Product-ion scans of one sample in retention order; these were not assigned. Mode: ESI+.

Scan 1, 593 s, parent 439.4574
mz,intensity
59.0646,4
88.1137,100
102.1305,15
240.1490,5
269.1605,11
352.2023,19
352.3603,23
379.1685,7
379.2523,10
422.3475,3
422.3721,41
439.4593,66

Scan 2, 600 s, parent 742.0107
mz,intensity
523.4719,1
546.5053,1
547.0096,1
577.8505,24
627.5132,1
659.9306,9
668.6105,1
706.6708,1
742.0037,100

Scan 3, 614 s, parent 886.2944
mz,intensity
551.4954,2
580.7909,2
580.8385,5
581.8330,48
582.8329,8
587.4995,6
589.5132,8
601.5215,7
612.8651,1
613.8814,25
614.8931,3
614.9118,1
801.6933,2
869.3862,5
878.7225,3
878.7529,3
883.4138,1
886.2875,100

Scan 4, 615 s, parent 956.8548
mz,intensity
88.1134,1
100.1135,3
102.1289,4
291.2312,2
575.5040,2
577.5116,1
601.5046,1
610.5212,2
611.5172,1
631.5276,4
672.4953,1
698.5131,1
849.5428,1
938.7560,1
939.7603,32
939.9521,1
953.6779,1
956.8547,100

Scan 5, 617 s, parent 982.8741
mz,intensity
88.1143,1
100.1136,4
102.1276,3
291.2328,2
636.5361,1
637.5501,2
839.6920,2
845.5499,1
897.7052,2
923.2905,2
929.7924,3
947.8029,2
947.8445,1
965.6880,3
965.7431,15
965.7933,1
965.8267,1
982.8655,100

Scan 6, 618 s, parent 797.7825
mz,intensity
495.4376,1
496.4470,1
523.4702,10
524.4744,19
538.4925,1
551.5016,5
552.5056,12
580.5374,1
658.6463,1
724.6858,4
797.7728,100

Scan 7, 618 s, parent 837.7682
mz,intensity
59.0646,1
184.0729,2
537.4807,2
538.4901,4
549.4933,3
550.4960,2
552.4905,1
563.4976,3
564.5093,5
565.5119,3
566.5182,3
575.4998,1
577.5086,3
578.5242,4
581.4958,2
652.5340,13
696.4808,2
837.7596,100

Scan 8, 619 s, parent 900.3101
mz,intensity
552.5026,4
575.5092,4
577.5176,10
578.5201,16
579.5280,4
595.8471,14
596.8552,12
597.8629,4
600.5041,6
601.5159,100
603.5326,46
611.8758,7
612.8810,8
625.5154,4
626.5195,12
882.7701,6
883.7667,14
900.3091,54

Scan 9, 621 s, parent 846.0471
mz,intensity
184.0750,28
221.0529,9
237.0334,6
351.1321,15
743.6174,19
758.5668,11
827.6690,11
827.7177,100
828.6734,23

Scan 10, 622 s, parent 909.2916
mz,intensity
603.8167,1
604.8126,2
604.8336,6
605.8416,12
606.8452,14
606.9111,1
607.8553,12
608.8611,11
609.8652,7
610.8724,5
611.8767,5
612.8842,1
620.8859,1
724.5256,1
827.7116,1
906.3714,2
906.7477,1
909.2941,100

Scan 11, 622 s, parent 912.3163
mz,intensity
606.8492,2
607.8512,20
608.8566,25
609.8655,20
610.8721,14
611.8770,12
612.8822,7
613.8845,3
909.3983,1
912.3125,100

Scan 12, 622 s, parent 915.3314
mz,intensity
609.8650,5
610.8710,47
611.8776,50
612.8836,34
613.8895,14
614.8914,2
915.3292,100

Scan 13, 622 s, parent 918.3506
mz,intensity
611.9327,3
612.8823,29
613.8879,87
614.8961,29
615.5162,3
615.8903,6
915.4141,4
918.3461,100

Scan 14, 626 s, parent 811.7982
mz,intensity
184.0726,2
509.4622,1
510.4465,1
523.4764,1
524.4743,2
537.4847,8
538.4904,17
551.5028,4
552.5021,7
565.5225,1
566.5168,2
594.5524,1
628.5283,1
672.6453,1
672.6707,1
738.7090,3
752.5349,1
811.7925,100

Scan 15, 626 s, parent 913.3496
mz,intensity
607.8505,9
608.8585,88
609.8651,100
610.8715,87
611.8779,58
612.8834,36
613.8873,16

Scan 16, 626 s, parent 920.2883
mz,intensity
612.8847,2
613.8905,37
614.8932,91
615.8969,100
616.8991,6

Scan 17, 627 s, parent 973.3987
mz,intensity
74.0596,1
74.0987,3
88.1129,2
973.4088,100

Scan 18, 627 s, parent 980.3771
mz,intensity
88.1121,8
291.2287,4
355.0748,8
429.0898,11
503.1092,3
655.5013,5
695.5038,6
865.6785,4
865.7034,4
895.7305,11
895.7674,4
922.2575,4
922.3055,48
922.3559,5
944.8113,18
945.7656,11
963.7261,50
980.3746,100

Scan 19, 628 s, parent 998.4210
mz,intensity
100.1146,2
102.1285,2
612.8794,1
613.8796,1
815.7145,1
855.7423,3
929.7529,1
938.7194,1
939.6597,1
995.2280,1
998.4109,100

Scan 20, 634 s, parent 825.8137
mz,intensity
523.4702,1
524.4761,1
551.5018,13
552.5053,26
580.5377,1
686.6764,1
752.7251,3
823.1780,1
825.8058,100

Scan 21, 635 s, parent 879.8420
mz,intensity
575.5070,2
576.5046,6
577.5135,24
578.5195,62
579.5233,100
580.5265,77
581.5406,7
582.5400,5
603.5329,8
604.5342,31
605.5398,63
606.5430,58
607.5554,3
608.5574,4
862.7828,6

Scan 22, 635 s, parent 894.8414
mz,intensity
59.0634,2
88.1131,7
576.3741,1
577.3547,3
577.3762,2
577.4050,2
578.5338,2
623.4922,3
793.5575,2
807.5640,4
807.5889,2
829.6650,15
829.6981,4
847.6514,3
859.6788,5
859.7238,13
877.7428,2
894.8334,100

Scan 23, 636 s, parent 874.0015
mz,intensity
184.0735,100
573.4919,46
575.5037,23
576.5012,61
577.5161,12
600.5125,15
600.5317,27
602.5186,24
786.5786,27
811.7758,7
811.8079,55
856.7432,21

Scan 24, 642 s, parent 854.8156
mz,intensity
551.5026,3
552.5061,8
553.5095,9
566.5220,2
567.5267,2
579.5327,4
580.5341,16
581.5361,21
594.5503,1
781.7646,1
854.8284,100

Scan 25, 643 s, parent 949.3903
mz,intensity
88.1129,7
100.1149,3
184.0760,3
612.8851,18
613.8931,8
643.9368,3
644.9399,26
645.9457,21
650.6370,2
825.8178,8
826.7923,3
826.8259,4
826.8536,2
883.7712,2
889.5815,3
933.7787,2
946.7134,2
949.3941,100

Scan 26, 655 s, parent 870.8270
mz,intensity
579.5352,3
580.5381,10
581.5396,23
582.5424,33
583.5471,18
785.5889,1
797.7971,1
812.6038,1
855.8209,1
870.8312,100

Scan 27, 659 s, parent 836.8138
mz,intensity
184.0731,21
185.0764,3
535.5085,2
537.5246,14
549.4836,6
551.5020,7
563.5392,53
565.5532,33
577.5168,5
579.5371,5
591.5693,9
593.5825,3
651.5346,100
695.5009,18
735.5725,7
819.7779,10
836.8134,75

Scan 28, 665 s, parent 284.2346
mz,intensity
88.1145,100
102.1291,5
143.1622,4
161.1012,4
197.1307,6
199.1789,16
224.0545,7
224.1123,7
225.1270,9
239.1505,20
242.1552,7
266.1421,7
267.1354,7
267.1432,6
267.1647,5
267.1974,6
267.2301,11
284.2308,55

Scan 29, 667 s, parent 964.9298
mz,intensity
88.1135,13
291.2308,1
311.2350,1
619.6006,9
649.5308,1
651.5243,1
656.4933,1
665.5897,1
677.6294,1
679.5524,1
825.8140,1
826.8201,1
841.8365,1
947.8005,1
947.8248,1
947.9377,1
964.9199,100

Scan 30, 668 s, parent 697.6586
mz,intensity
59.0627,25
88.1110,6
313.2783,8
350.3452,7
369.3489,12
577.5121,28
577.5410,16
580.5321,31
580.5634,4
582.5316,51
582.5497,100
599.5044,69
615.5029,12
662.4654,10
679.5425,3
680.4071,45
680.4549,29
680.5059,20

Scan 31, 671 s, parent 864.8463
mz,intensity
549.4860,3
563.5385,21
565.5544,37
577.5167,12
579.5356,8
591.5708,100
593.5859,17
619.6031,3
763.6002,4
782.5687,5
806.5684,4
847.8059,16
864.8374,100

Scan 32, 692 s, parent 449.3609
mz,intensity
59.0634,100
88.1134,3
102.1291,5
368.3443,2

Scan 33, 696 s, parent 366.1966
mz,intensity
88.1133,56
201.0467,11
223.1085,2
279.0924,100
366.1992,33

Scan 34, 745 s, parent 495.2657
mz,intensity
102.1279,4
103.1309,3
301.1407,4
413.2649,100
495.2681,19

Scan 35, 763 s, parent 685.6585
mz,intensity
123.1157,1
295.1536,1
439.3759,1
440.3793,2
467.4080,2
468.4130,4
496.4436,1
570.4065,2
649.1116,3
650.6174,1
683.4718,1
685.6580,100

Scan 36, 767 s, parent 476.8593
mz,intensity
88.1138,78
128.9560,42
263.0265,32
269.0376,48
270.9485,32
345.0867,82
356.9523,88
389.0796,39
398.8395,88
416.9004,85
416.9321,30
416.9594,40
416.9955,100
432.9142,92
432.9627,31
432.9841,31
433.0464,41
458.9680,42

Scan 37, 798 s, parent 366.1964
mz,intensity
88.1132,52
201.0456,11
223.1081,3
279.0927,100
366.1986,35

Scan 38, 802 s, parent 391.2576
mz,intensity
71.0875,3
113.1330,2
121.0283,3
149.0235,100
167.0340,12
261.1483,2
279.1590,8

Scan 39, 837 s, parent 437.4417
mz,intensity
88.1134,100
89.1181,2
102.1292,5
149.0231,13
150.0261,5
256.9633,10
350.1862,2
350.2185,3
350.3430,16
354.2084,5
377.1951,17
377.2448,8
392.2852,16
420.3239,5
437.4469,82

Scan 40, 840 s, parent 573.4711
mz,intensity
59.0632,17
88.1130,1
356.2878,1
413.2584,2
415.2613,1
453.1899,5
455.2222,1
513.0030,1
513.1617,2
513.1932,2
513.2284,1
538.4914,1
556.2996,1
556.4177,1
573.4634,100

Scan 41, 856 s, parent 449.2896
mz,intensity
59.0633,100
102.1290,3
449.2885,55

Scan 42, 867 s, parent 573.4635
mz,intensity
59.0628,18
88.1141,1
183.1566,1
384.3115,1
384.3309,1
413.2609,1
414.2725,3
415.2638,2
453.1880,2
513.1873,3
513.2112,1
513.2345,1
573.4625,100

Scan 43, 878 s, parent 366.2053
mz,intensity
88.1129,51
102.1283,2
201.0451,13
223.1044,2
279.0929,100

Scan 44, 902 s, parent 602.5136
mz,intensity
88.1135,31
212.1186,8
385.3221,1
416.2502,1
417.2574,2
507.1546,2
525.2168,3
525.8920,1
537.2526,2
555.2720,1
602.5094,100

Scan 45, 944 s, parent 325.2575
mz,intensity
84.0825,5
88.1133,100
102.1281,3
196.1424,4
208.1665,5
223.1067,10
224.1054,3
224.1723,5
238.1561,19
242.1525,3
242.1856,12
264.9924,8
265.0536,3
266.1872,3
267.1532,3
283.1764,3
308.2544,4
325.2597,78

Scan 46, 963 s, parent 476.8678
mz,intensity
86.0969,14
88.1138,14
105.0279,3
128.9528,24
254.8961,9
263.0093,19
263.0216,34
269.0354,24
345.0894,44
356.9301,70
356.9613,84
398.9426,6
416.8896,24
416.9149,6
416.9756,100
441.3155,12

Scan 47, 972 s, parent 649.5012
mz,intensity
88.1133,17
259.1354,2
562.4006,100
589.2305,2
649.5040,34

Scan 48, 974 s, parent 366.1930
mz,intensity
88.1130,55
201.0451,12
204.0581,2
223.1102,3
279.0933,100
279.1792,2
331.2628,2
349.2930,3

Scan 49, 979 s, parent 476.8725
mz,intensity
128.9543,20
254.8971,21
345.0941,58
356.9560,97
372.8790,34
372.9330,30
391.9831,18
398.8452,18
398.8874,36
398.9452,27
398.9788,36
416.8864,41
416.9132,45
416.9550,45
416.9723,59
416.9924,100
417.1611,18
459.2892,29

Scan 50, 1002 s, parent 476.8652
mz,intensity
86.0965,19
88.1143,31
263.0118,100
296.9037,17
345.0979,68
348.0009,56
356.9295,31
356.9664,31
372.9402,19
398.9653,30
414.9356,27
416.9404,20
416.9705,54
416.9961,58
417.0194,54
432.9757,14
459.2814,14
476.8723,51

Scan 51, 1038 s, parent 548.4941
mz,intensity
88.1135,7
102.1294,6
107.0496,18
149.0595,37
163.1105,5
167.0699,20
205.1250,4
219.1752,2
317.1081,4
419.3519,84
475.4143,100
489.2536,8
531.3972,4
531.4776,14

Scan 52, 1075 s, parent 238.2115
mz,intensity
84.0828,5
88.1127,100
89.1174,5
95.0256,2
98.9769,2
136.9202,3
154.0956,4
155.0851,4
196.1086,4
196.1433,5
221.1505,6
238.2102,15

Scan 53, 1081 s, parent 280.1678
mz,intensity
88.1149,8
98.9761,100
99.9780,21
149.0227,19
150.0264,19
158.9967,43
159.0330,37
159.9995,42
160.0363,28
201.0459,14
202.0501,29
219.0541,12
220.0569,16
220.0943,16
238.1573,16
252.1652,10
263.1595,9
280.1668,35

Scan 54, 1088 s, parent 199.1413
mz,intensity
57.9386,11
85.9406,7
97.9916,10
98.9614,20
98.9754,81
113.9830,7
115.0495,13
116.9475,13
138.9663,8
140.0025,32
157.0933,26
157.1057,10
157.9737,61
158.0107,34
180.9785,32
181.0265,15
181.1170,10
199.1440,100

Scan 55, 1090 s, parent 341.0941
mz,intensity
88.1144,7
152.0614,6
158.8961,3
165.0728,4
167.0905,3
172.9417,5
174.9736,3
214.9531,3
218.9535,5
220.9448,4
228.0904,7
229.0397,6
258.9611,3
281.0205,7
296.9735,4
297.0080,6
322.9921,3
341.0945,100

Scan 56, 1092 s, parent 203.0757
mz,intensity
82.9988,100
84.0008,3
101.0092,72
101.9495,3
102.0899,8
102.1309,5
102.9575,3
111.0074,4
119.0183,5
143.0203,16
143.0559,96
144.0581,6
151.0780,4
173.0984,5
186.1012,4
186.1110,3
188.1324,3
203.0778,9

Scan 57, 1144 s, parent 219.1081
mz,intensity
54.9883,6
71.9543,2
98.9760,100
158.9961,17
159.0327,35

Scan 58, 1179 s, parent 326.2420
mz,intensity
88.1127,74
89.1142,4
100.1124,3
102.1283,3
127.0852,3
165.0036,3
208.1677,4
209.1717,4
239.1531,10
266.1406,3
266.1642,4
291.1966,7
308.1950,4
308.2545,4
309.1873,5
309.2246,35
309.2771,3
326.2461,100

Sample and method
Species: Mus musculus
Sample: genotype: db/db; material: retina; enos background: +/+; health: diabetic
Project: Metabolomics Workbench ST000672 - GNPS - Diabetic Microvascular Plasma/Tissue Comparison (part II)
